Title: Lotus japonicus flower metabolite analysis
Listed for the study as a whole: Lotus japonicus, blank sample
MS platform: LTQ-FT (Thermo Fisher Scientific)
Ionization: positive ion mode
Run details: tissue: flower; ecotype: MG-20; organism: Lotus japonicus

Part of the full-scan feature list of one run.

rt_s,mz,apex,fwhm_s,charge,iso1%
1113,249.206,1.2e4,10,-,-
1113,294.263,8.9e3,4,-,-
1113,409.141,8.1e3,6,-,-
1114,601.281,1.9e4,6,1,26
1114,606.237,1.2e4,7,-,-
1115,668.206,4.7e3,8,-,-
1116,397.181,9.1e3,7,-,-
1116,347.131,5.3e3,7,-,-
1117,344.065,6.0e3,7,-,-
1119,266.232,1.1e4,19,-,-
1119,240.180,7.7e3,13,-,-
1119,386.165,2.8e3,9,-,-
1121,252.216,2.9e3,10,-,-
1122,294.263,1.5e4,14,-,-
1122,439.192,3.9e3,10,-,-
1122,420.143,2.7e3,12,-,-
1124,220.117,5.5e3,4,-,-
1125,249.206,1.2e4,14,-,-
1127,867.212,1.4e4,15,1,52
1128,501.205,9.8e3,5,-,-
1131,603.171,1.5e4,7,-,-
1133,541.188,2.0e4,8,-,-
1133,541.208,1.5e4,7,-,-
1133,546.680,1.8e4,5,-,-
1133,797.273,1.1e4,6,-,-
1137,277.148,1.2e4,18,-,-
1138,277.132,1.5e4,15,-,-
1138,536.220,1.3e4,14,-,-
1138,305.167,1.3e4,15,-,-
1140,277.112,1.0e4,10,-,-
1140,277.146,8.6e3,23,-,-
1141,277.143,2.0e4,18,-,-
1141,536.206,1.6e4,10,-,-
1141,277.150,1.2e4,12,-,-
1142,282.092,1.9e4,13,-,-
1142,277.122,9.4e3,13,-,-
1142,536.263,2.0e4,16,-,-
1142,536.273,1.5e4,16,-,-
1143,277.133,1.8e4,7,-,-
1143,277.145,1.5e4,17,-,-
